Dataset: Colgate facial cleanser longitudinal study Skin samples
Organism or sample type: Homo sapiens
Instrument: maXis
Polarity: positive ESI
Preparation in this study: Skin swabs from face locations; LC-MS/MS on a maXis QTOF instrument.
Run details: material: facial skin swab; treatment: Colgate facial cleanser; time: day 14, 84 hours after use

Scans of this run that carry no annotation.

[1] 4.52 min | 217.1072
big peaks, above 33% of base peak: 217.1070. mid-size peaks, 8-33%: 128.9799, 155.0650, 199.0917, 201.0896. small peaks, below 8%: 183.1035.

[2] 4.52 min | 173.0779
big peaks, above 33% of base peak: 173.0794. mid-size peaks, 8-33%: 150.0139, 162.0119.

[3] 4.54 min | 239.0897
big peaks, above 33% of base peak: 239.0891. mid-size peaks, 8-33%: 97.0638, 111.1160, 117.0972, 120.0870, 191.9835, 195.1505, 200.2005, 205.1917, 221.1568, 223.1079. small peaks, below 8%: 227.1288.

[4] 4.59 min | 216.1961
big peaks, above 33% of base peak: 109.1015, 111.0493, 216.1927. mid-size peaks, 8-33%: 123.0771, 197.1153.

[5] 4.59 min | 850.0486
big peaks, above 33% of base peak: 808.0021, 850.0541. mid-size peaks, 8-33%: 655.9736, 675.9810, 809.0016. small peaks, below 8%: 227.9284, 236.9597, 299.9312, 319.9359, 411.9481, 451.9547, 543.9715, 563.9737, 810.0136.

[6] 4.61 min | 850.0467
big peaks, above 33% of base peak: 808.0008, 850.0476. mid-size peaks, 8-33%: 675.9838, 809.0061. small peaks, below 8%: 319.9340, 359.9416, 451.9547, 452.9355, 563.9626, 695.9667, 809.9952.

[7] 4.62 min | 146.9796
big peaks, above 33% of base peak: 123.9650, 146.9803. mid-size peaks, 8-33%: 129.0277. small peaks, below 8%: 124.9676.

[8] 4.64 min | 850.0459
big peaks, above 33% of base peak: 807.9991, 850.0459. mid-size peaks, 8-33%: 343.2957, 675.9791, 808.9985. small peaks, below 8%: 185.1326, 240.2284, 245.9312, 344.3046, 471.9552, 543.9538, 563.9766, 635.9647, 810.0066.

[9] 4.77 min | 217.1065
big peaks, above 33% of base peak: 217.1034. mid-size peaks, 8-33%: 111.0403, 111.1178, 155.0698, 184.1091.

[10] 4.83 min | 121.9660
big peaks, above 33% of base peak: 121.9675. small peaks, below 8%: 85.6573.

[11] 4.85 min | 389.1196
big peaks, above 33% of base peak: 113.9600, 149.0260, 211.9292, 229.9416, 366.0975, 382.1124, 384.1179. mid-size peaks, 8-33%: 131.9762, 135.0809, 148.0192, 211.1331, 227.1138, 286.1457, 371.0132.

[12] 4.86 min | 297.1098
big peaks, above 33% of base peak: 97.1023, 126.1356, 145.0898, 201.1663, 223.1735, 279.1371, 279.2332. mid-size peaks, 8-33%: 104.9600, 141.0343, 144.9848, 177.1685, 183.1046, 218.0772, 259.1732.

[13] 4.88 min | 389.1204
big peaks, above 33% of base peak: 387.2345. mid-size peaks, 8-33%: 115.0767, 149.0237, 187.1137, 235.2050, 236.0610, 331.1726, 379.2480. small peaks, below 8%: 113.9589, 147.1215, 192.9775, 231.0833, 349.1189, 350.1288.

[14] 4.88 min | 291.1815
big peaks, above 33% of base peak: 139.0188, 171.1392, 180.9876, 289.1660. mid-size peaks, 8-33%: 118.0814, 153.1671, 172.1455, 177.1250, 197.1924, 233.1523, 248.8816. small peaks, below 8%: 117.0888, 123.1152.

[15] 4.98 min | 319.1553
big peaks, above 33% of base peak: 239.1994. mid-size peaks, 8-33%: 179.0744, 193.0862, 240.2039. small peaks, below 8%: 113.1342, 123.1186, 125.1343, 171.1070, 180.0757, 207.1046, 221.1146, 295.2015.

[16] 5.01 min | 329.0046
big peaks, above 33% of base peak: 98.9840, 174.9914. mid-size peaks, 8-33%: 176.9890, 250.9992, 252.9984, 329.0052. small peaks, below 8%: 116.9949, 177.9956, 193.0023, 252.0031.

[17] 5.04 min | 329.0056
big peaks, above 33% of base peak: 98.9841, 174.9922. mid-size peaks, 8-33%: 176.9884, 250.9995, 252.9960. small peaks, below 8%: 175.9941, 327.0052, 329.0063.

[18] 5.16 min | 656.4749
big peaks, above 33% of base peak: 280.2629, 316.2843. mid-size peaks, 8-33%: 283.2239, 298.2770, 317.2868, 363.1796. small peaks, below 8%: 214.2194, 250.2516, 281.2649, 282.2670, 295.2344, 299.2821, 333.1671, 575.3693.

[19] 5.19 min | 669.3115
big peaks, above 33% of base peak: 327.2476, 489.3411, 490.3399, 571.3433, 589.3591, 669.3093. mid-size peaks, 8-33%: 107.0708, 328.1907, 345.2038, 346.2149, 351.1527, 572.3463, 591.3146, 667.3443.

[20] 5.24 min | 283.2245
big peaks, above 33% of base peak: 108.0912, 137.0901, 177.1625, 186.1797, 199.1643, 202.0589, 207.2081, 240.2298, 243.2273, 265.2224, 266.2513, 281.2452, 283.2259. mid-size peaks, 8-33%: 209.1848.

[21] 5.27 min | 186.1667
big peaks, above 33% of base peak: 114.0886, 128.1075, 142.1242, 186.1699. mid-size peaks, 8-33%: 126.0936, 129.1121, 143.1167, 144.0973, 154.1256, 156.1361, 170.1592, 182.1575, 184.1667. small peaks, below 8%: 168.1375.

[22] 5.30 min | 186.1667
big peaks, above 33% of base peak: 114.0921, 128.1067, 142.1221, 170.1519, 182.1524, 186.1671. mid-size peaks, 8-33%: 95.0848, 123.1136, 127.0955, 140.1069, 156.1318, 168.1385, 181.1772.

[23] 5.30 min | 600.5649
big peaks, above 33% of base peak: 268.2617, 371.3253. mid-size peaks, 8-33%: 269.2653, 372.3293, 600.5636. small peaks, below 8%: 221.1221.

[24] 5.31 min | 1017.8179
big peaks, above 33% of base peak: 268.2645, 371.3260, 741.6463. mid-size peaks, 8-33%: 269.2666, 372.3320, 742.6495. small peaks, below 8%: 743.6595.

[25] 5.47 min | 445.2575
big peaks, above 33% of base peak: 305.2685, 349.2934. mid-size peaks, 8-33%: 195.1215, 306.2678, 350.2964, 366.3196, 367.3196. small peaks, below 8%: 133.0848, 151.0935, 152.1039, 177.1081, 363.3081.

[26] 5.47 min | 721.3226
big peaks, above 33% of base peak: 327.2496, 407.2058. mid-size peaks, 8-33%: 328.2481. small peaks, below 8%: 91.0541, 285.1951, 301.1755, 306.2722, 329.2541, 337.1041, 360.1907, 371.2743, 408.2101, 429.1865, 718.4153.

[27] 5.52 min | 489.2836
big peaks, above 33% of base peak: 349.2953, 393.3219, 410.3469. mid-size peaks, 8-33%: 239.1510, 350.2983, 394.3279, 411.3493. small peaks, below 8%: 89.0593, 133.0865, 151.0992, 195.1207, 367.1782, 395.3251, 412.3535.

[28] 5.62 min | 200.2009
big peaks, above 33% of base peak: 200.2001. small peaks, below 8%: 141.9018.

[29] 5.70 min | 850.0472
big peaks, above 33% of base peak: 807.9986. mid-size peaks, 8-33%: 675.9740, 809.0036, 850.0452. small peaks, below 8%: 245.9387, 299.9332, 543.9644, 563.9641, 810.0054.

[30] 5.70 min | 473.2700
big peaks, above 33% of base peak: 473.2691. mid-size peaks, 8-33%: 211.9263, 229.9421, 287.1654, 319.1409, 408.1489, 431.1618. small peaks, below 8%: 89.0596, 173.9831, 179.0573, 179.1069, 390.1341, 410.1411, 454.3067.

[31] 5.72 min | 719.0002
big peaks, above 33% of base peak: 286.9616, 717.0032, 718.9963. mid-size peaks, 8-33%: 210.9517, 228.9625, 301.0176, 380.9843, 382.9760, 456.9832, 458.9851, 470.9644, 564.9847, 640.9980, 642.9918.

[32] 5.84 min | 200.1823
big peaks, above 33% of base peak: 114.0916, 128.1083, 129.1067, 142.1230, 200.1838. mid-size peaks, 8-33%: 85.1029, 168.1442, 171.1649, 183.1668, 187.1086, 188.1225, 196.1744, 197.1612, 198.1870.

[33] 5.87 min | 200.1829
big peaks, above 33% of base peak: 128.1081, 142.1242, 168.1361. mid-size peaks, 8-33%: 100.0738, 140.1116, 156.1373, 170.1476, 182.1495, 183.1514, 184.1670, 187.1113, 200.1808. small peaks, below 8%: 174.1206.

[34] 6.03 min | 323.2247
big peaks, above 33% of base peak: 146.1086, 147.1189, 173.1362, 267.1689, 276.1831, 305.2097, 307.2355, 321.2419. mid-size peaks, 8-33%: 201.1467.

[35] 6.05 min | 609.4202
big peaks, above 33% of base peak: 305.2166, 323.2246. mid-size peaks, 8-33%: 109.1004, 123.1230, 137.1347, 177.1080, 221.1149, 248.9761, 253.2127, 277.1840, 306.2186, 324.2292, 346.2333, 361.2523.

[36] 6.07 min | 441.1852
big peaks, above 33% of base peak: 395.1510, 396.1546, 413.1640, 415.1629, 418.1729. mid-size peaks, 8-33%: 229.1338, 235.1261, 267.0848, 287.0390, 323.0618, 359.1341, 375.1320, 376.1422, 377.1416.

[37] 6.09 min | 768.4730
big peaks, above 33% of base peak: 217.0046, 688.5103. mid-size peaks, 8-33%: 89.0558, 153.0276, 177.1131, 253.1237, 267.1905, 272.2584, 305.0454, 307.0379, 437.3003, 467.1749, 689.5353, 765.3959.

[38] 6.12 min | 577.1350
big peaks, above 33% of base peak: 193.0495, 577.1322. mid-size peaks, 8-33%: 131.1053, 149.0232, 163.0802, 177.1086, 197.1500, 221.1331, 334.1945, 341.0646, 365.1392, 441.2681, 575.3528, 575.4240.

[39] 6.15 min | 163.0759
big peaks, above 33% of base peak: 105.0334, 163.0760.

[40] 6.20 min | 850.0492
big peaks, above 33% of base peak: 808.0031. mid-size peaks, 8-33%: 675.9838, 809.0030, 850.0502. small peaks, below 8%: 245.9396, 319.9330, 411.9405, 451.9559, 471.9628, 523.9564, 543.9675, 563.9664, 810.0091.

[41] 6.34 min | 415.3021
big peaks, above 33% of base peak: 415.3004. mid-size peaks, 8-33%: 413.2493.

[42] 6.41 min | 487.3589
big peaks, above 33% of base peak: 487.3589. mid-size peaks, 8-33%: 345.2008, 347.3112. small peaks, below 8%: 106.0492, 133.0991, 209.1502, 231.0498, 267.9605, 348.3125, 383.1953, 391.3511, 425.1537, 447.1579, 467.1742.

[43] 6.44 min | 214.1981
big peaks, above 33% of base peak: 114.0897, 128.1084, 142.1249, 196.1702. mid-size peaks, 8-33%: 84.0892, 100.0739, 111.1162, 143.1135, 156.1355, 170.1513, 182.1523, 195.1793, 197.1817, 210.1815.

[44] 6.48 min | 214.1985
big peaks, above 33% of base peak: 128.1058, 142.1235, 182.1552. mid-size peaks, 8-33%: 97.0982, 112.0782, 113.0965, 123.1095, 168.1324, 171.1326, 184.1681, 196.1670, 198.1835, 212.1853, 214.2004.

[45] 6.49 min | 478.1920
big peaks, above 33% of base peak: 375.2216, 437.1638, 455.1827. mid-size peaks, 8-33%: 331.1918, 357.2112, 376.2189, 416.2269, 439.1707, 456.1818. small peaks, below 8%: 181.0311, 233.1056, 349.2014, 373.2237, 457.1825.

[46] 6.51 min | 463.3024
big peaks, above 33% of base peak: 463.3069. mid-size peaks, 8-33%: 325.2829, 405.2262, 439.2065. small peaks, below 8%: 102.0620, 119.0800, 160.1152, 175.1459, 269.1758, 359.2473, 377.1945, 382.3210, 397.2542, 421.0673.

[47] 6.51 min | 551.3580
big peaks, above 33% of base peak: 551.3547. mid-size peaks, 8-33%: 133.0876, 133.9704, 259.1695, 451.9495. small peaks, below 8%: 165.0860, 168.0678, 177.1152, 199.1027, 265.1239, 271.1759, 289.1617, 297.9492, 379.2859.

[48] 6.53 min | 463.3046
big peaks, above 33% of base peak: 463.3044. mid-size peaks, 8-33%: 325.2730. small peaks, below 8%: 89.0560, 175.0762, 179.1454, 184.9237, 224.0498, 227.1274, 266.9877, 267.0896, 284.2032, 291.1896, 362.2128, 383.2952.

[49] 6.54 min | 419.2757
big peaks, above 33% of base peak: 419.2739. mid-size peaks, 8-33%: 101.0591, 163.0743, 177.1097, 275.2729, 293.1810, 339.2869, 340.2885, 399.3156. small peaks, below 8%: 95.0875, 97.0667, 200.1044, 205.1473, 245.2306.

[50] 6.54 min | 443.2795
big peaks, above 33% of base peak: 347.3145. mid-size peaks, 8-33%: 107.0721, 123.0860, 133.0857, 151.0961, 177.1091, 187.0320, 221.1337, 231.0535, 285.2431, 303.2888, 348.3180, 364.3371, 383.2478.

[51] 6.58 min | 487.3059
big peaks, above 33% of base peak: 347.3183. mid-size peaks, 8-33%: 151.0978, 195.1222, 348.3231. small peaks, below 8%: 349.3235, 391.3419, 409.2337, 427.2720.

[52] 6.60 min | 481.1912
big peaks, above 33% of base peak: 401.2360, 481.1908. mid-size peaks, 8-33%: 375.2218, 402.2388, 403.2380. small peaks, below 8%: 205.0148, 285.1467, 313.1848, 329.1847, 331.1877, 399.2491, 400.2457, 465.3691, 466.3871.

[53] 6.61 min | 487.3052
big peaks, above 33% of base peak: 347.3163. mid-size peaks, 8-33%: 151.0974, 195.1255, 348.3190, 391.3454. small peaks, below 8%: 133.0873, 285.2847, 345.2070, 392.3445, 408.3689, 443.1778.

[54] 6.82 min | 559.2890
big peaks, above 33% of base peak: 559.2873. mid-size peaks, 8-33%: 479.3941. small peaks, below 8%: 89.0606, 133.0850, 177.1129, 265.1047, 283.1769, 284.1812, 285.2848, 391.2777, 439.3392, 479.3323, 480.3941, 481.3981.

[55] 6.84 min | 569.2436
big peaks, above 33% of base peak: 489.2865, 569.2449. mid-size peaks, 8-33%: 249.0429, 445.2602, 490.2912. small peaks, below 8%: 178.9974, 205.0163, 375.2213, 401.2330, 402.2375, 446.2620, 487.2943, 488.2917, 491.2944.

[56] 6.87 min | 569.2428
big peaks, above 33% of base peak: 249.0400, 489.2879, 490.2947, 569.2443. mid-size peaks, 8-33%: 133.0823, 165.1251, 177.1330, 187.1376, 205.0101, 227.1995, 283.2657, 444.2496, 487.3004, 488.2774.

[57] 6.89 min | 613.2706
big peaks, above 33% of base peak: 533.3144, 613.2691. mid-size peaks, 8-33%: 445.2597, 489.2841, 534.3141, 535.3284, 611.2593. small peaks, below 8%: 111.1168, 133.0843, 177.1125, 249.0409, 275.0555, 487.2899, 611.4815.

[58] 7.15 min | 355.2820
big peaks, above 33% of base peak: 331.3021, 353.2623, 355.2784. mid-size peaks, 8-33%: 127.0933, 143.0751, 165.1633, 245.2334, 249.0954, 263.2273, 279.1723, 283.0428, 317.1746, 332.3086, 338.3421.

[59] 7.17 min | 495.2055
big peaks, above 33% of base peak: 415.2486, 495.2037. mid-size peaks, 8-33%: 205.0157, 389.2279, 413.2487, 416.2533. small peaks, below 8%: 177.1145, 178.9981, 283.1659, 327.1902, 345.2095, 371.2253, 414.2534, 417.2616.

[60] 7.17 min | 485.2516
big peaks, above 33% of base peak: 485.2511. mid-size peaks, 8-33%: 195.1214. small peaks, below 8%: 103.0385, 133.0867, 134.0941, 142.9385, 177.1100, 184.1302, 204.0124, 263.0478, 405.2897, 405.3600, 482.3073, 482.8255.

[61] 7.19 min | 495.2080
big peaks, above 33% of base peak: 415.2513. mid-size peaks, 8-33%: 345.2057, 389.2361, 413.2547, 416.2546, 495.2082. small peaks, below 8%: 89.0609, 207.0816, 283.1840, 327.2051, 343.1951, 414.2640, 417.2574, 461.4290.

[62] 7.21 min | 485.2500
big peaks, above 33% of base peak: 485.2506. mid-size peaks, 8-33%: 195.1217, 405.3546. small peaks, below 8%: 133.0856, 142.9366, 195.0620, 196.1265, 382.2969, 405.2957, 406.2969, 406.3577, 407.3687, 467.3187, 482.8124.

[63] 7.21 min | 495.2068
big peaks, above 33% of base peak: 415.2484, 495.2046. mid-size peaks, 8-33%: 369.2028, 389.2395, 416.2496. small peaks, below 8%: 133.0826, 205.0179, 240.2427, 293.1415, 332.1959, 346.2076, 413.2451, 417.2578, 480.3941.

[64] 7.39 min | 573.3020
big peaks, above 33% of base peak: 573.3044. mid-size peaks, 8-33%: 493.4085, 494.4106. small peaks, below 8%: 89.0598, 117.0883, 133.0847, 141.1616, 177.1095, 221.1318, 283.1744, 283.2650, 299.2919, 453.3519, 495.4047.

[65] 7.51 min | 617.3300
big peaks, above 33% of base peak: 537.4346, 617.3286. mid-size peaks, 8-33%: 327.2003, 538.4368. small peaks, below 8%: 133.0857, 177.1122, 299.2935, 343.3205, 353.1760, 497.3779, 498.3758, 539.4404, 555.4503, 615.4077.

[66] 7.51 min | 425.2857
big peaks, above 33% of base peak: 239.2377, 324.3271, 425.2918. mid-size peaks, 8-33%: 119.0797, 133.0901, 152.1003, 193.0836, 203.1768, 231.1083, 239.1549, 283.2620, 322.3185, 384.1695, 423.3359.

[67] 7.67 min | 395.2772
big peaks, above 33% of base peak: 395.2773. mid-size peaks, 8-33%: 347.1906. small peaks, below 8%: 199.0057, 229.1799, 309.1515, 327.1584, 329.1825, 348.1906, 349.1890, 365.1950, 370.2054, 372.1991, 393.2402, 393.2947.

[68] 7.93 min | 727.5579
big peaks, above 33% of base peak: 133.0835, 177.1147, 727.5676. mid-size peaks, 8-33%: 98.1047, 175.1100, 195.1333, 251.0468, 314.3160, 315.1845, 327.2180, 353.2151, 503.3214, 724.4935, 725.4738.

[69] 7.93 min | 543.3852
big peaks, above 33% of base peak: 543.3841. mid-size peaks, 8-33%: 541.3750. small peaks, below 8%: 99.1260, 125.0797, 184.1014, 186.9702, 191.0652, 223.1672, 306.3093, 339.2896, 377.1964, 417.2567, 495.3484, 541.3210.

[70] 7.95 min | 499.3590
big peaks, above 33% of base peak: 499.3614. mid-size peaks, 8-33%: 381.2768, 419.3735, 497.3590. small peaks, below 8%: 133.0887, 165.0910, 195.1191, 270.1222, 284.2751, 339.2858, 382.2813, 420.3752, 423.2841, 439.3218.

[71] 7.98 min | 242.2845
big peaks, above 33% of base peak: 242.2836. mid-size peaks, 8-33%: 158.1293.

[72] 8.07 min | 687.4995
big peaks, above 33% of base peak: 687.5036. small peaks, below 8%: 281.1252, 322.2473, 327.1727, 399.2925, 474.2670, 525.3356, 649.4797, 684.4651, 684.5293, 684.5695, 684.7097, 685.4858, 685.6395.

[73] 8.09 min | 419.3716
big peaks, above 33% of base peak: 205.1230, 419.3670. mid-size peaks, 8-33%: 111.1196, 139.1463, 141.1615, 151.0928, 177.1097, 221.0513, 261.1211, 266.8444, 303.2391, 311.2944, 357.3525, 399.3244.

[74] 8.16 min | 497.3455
big peaks, above 33% of base peak: 497.3437. mid-size peaks, 8-33%: 133.0842, 335.1747, 379.2613, 495.3295. small peaks, below 8%: 93.0694, 127.0378, 157.1240, 177.1120, 201.1091, 207.0119, 222.1499, 238.2514, 495.3707.

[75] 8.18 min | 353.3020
big peaks, above 33% of base peak: 353.2986. mid-size peaks, 8-33%: 95.0142, 117.0714, 127.0910, 199.1660, 207.2067, 238.1902, 291.1316, 313.2952, 331.3102, 335.3344, 349.3052, 349.3292, 350.3041.

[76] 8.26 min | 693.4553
big peaks, above 33% of base peak: 617.4605, 693.4516. mid-size peaks, 8-33%: 133.0833, 171.1377, 186.1520, 196.0122, 227.2010, 235.1364, 393.2953, 505.3433, 617.5059, 690.4663, 691.4594, 691.5089.

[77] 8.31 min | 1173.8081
big peaks, above 33% of base peak: 1173.8020. small peaks, below 8%: 87.0433, 229.0985, 283.1591, 567.2557, 567.3166, 570.6207, 681.4504, 753.3046, 845.5541, 1085.7646, 1086.7527, 1171.7166, 1171.8617.

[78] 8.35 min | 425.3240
big peaks, above 33% of base peak: 425.3226. mid-size peaks, 8-33%: 191.1728, 196.1077, 217.1995, 324.3271. small peaks, below 8%: 109.0989, 121.1088, 177.1609, 189.1647, 210.0815, 210.1523, 219.2137, 233.1887, 423.3609.

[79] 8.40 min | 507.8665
big peaks, above 33% of base peak: 133.0856, 135.1023, 162.0983, 173.1335, 177.1126, 178.1213, 207.0952, 210.1173, 239.2263, 253.2902, 373.7103, 476.7828, 497.2714, 507.8659.

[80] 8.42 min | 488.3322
big peaks, above 33% of base peak: 233.1157. mid-size peaks, 8-33%: 89.0568, 109.1011, 133.0806, 151.0998, 167.1718, 231.2133, 251.1209, 254.1458, 333.1978, 477.8465, 481.2465, 481.2802, 488.3356.

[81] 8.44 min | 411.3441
big peaks, above 33% of base peak: 411.3436. small peaks, below 8%: 189.0168, 301.1438.

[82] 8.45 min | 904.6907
big peaks, above 33% of base peak: 133.0882, 904.6927. mid-size peaks, 8-33%: 177.1126, 181.1973, 207.0971, 239.0878, 309.1765, 441.2361, 513.3541, 822.5922, 843.6404, 900.5851, 901.6060, 902.6104.

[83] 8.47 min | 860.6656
big peaks, above 33% of base peak: 777.5583, 860.6761. mid-size peaks, 8-33%: 97.1029, 111.1160, 115.0762, 131.0710, 175.0959, 203.1300, 222.1397, 393.3149, 473.0929, 649.3459, 799.6212, 800.6191.

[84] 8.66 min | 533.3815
big peaks, above 33% of base peak: 533.3752. mid-size peaks, 8-33%: 280.2605, 531.3700. small peaks, below 8%: 97.1006, 191.0742, 196.9766, 263.2343, 272.2556, 273.1737, 289.2872, 290.2437, 313.2717, 481.4128, 512.4156.

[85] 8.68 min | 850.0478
big peaks, above 33% of base peak: 808.0018, 850.0483. mid-size peaks, 8-33%: 245.9367, 675.9804, 809.0034. small peaks, below 8%: 155.0704, 233.1756, 255.2230, 343.1910, 409.0056, 436.9474, 549.3713, 563.9573, 655.9982.

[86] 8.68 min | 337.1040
big peaks, above 33% of base peak: 337.1008. mid-size peaks, 8-33%: 95.0864, 97.0995, 100.0743, 125.1352, 137.1351, 151.1466, 211.1491, 258.9836, 266.9961, 279.1866, 303.2965, 335.1776, 335.2160.

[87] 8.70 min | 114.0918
big peaks, above 33% of base peak: 114.0910. mid-size peaks, 8-33%: 113.0748, 113.9594.

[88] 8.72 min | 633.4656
big peaks, above 33% of base peak: 633.4640. mid-size peaks, 8-33%: 163.1115, 243.1720, 294.2826, 631.4006, 631.4445. small peaks, below 8%: 95.0834, 109.0675, 175.0977, 271.1948, 275.2136, 319.1606, 327.3026, 599.4506.

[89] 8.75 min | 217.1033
big peaks, above 33% of base peak: 217.1059. mid-size peaks, 8-33%: 216.0954, 216.1560. small peaks, below 8%: 217.5713.

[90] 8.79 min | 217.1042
big peaks, above 33% of base peak: 217.1033. mid-size peaks, 8-33%: 176.0802, 199.0550.

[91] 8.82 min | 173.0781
big peaks, above 33% of base peak: 173.0781. mid-size peaks, 8-33%: 150.0084.
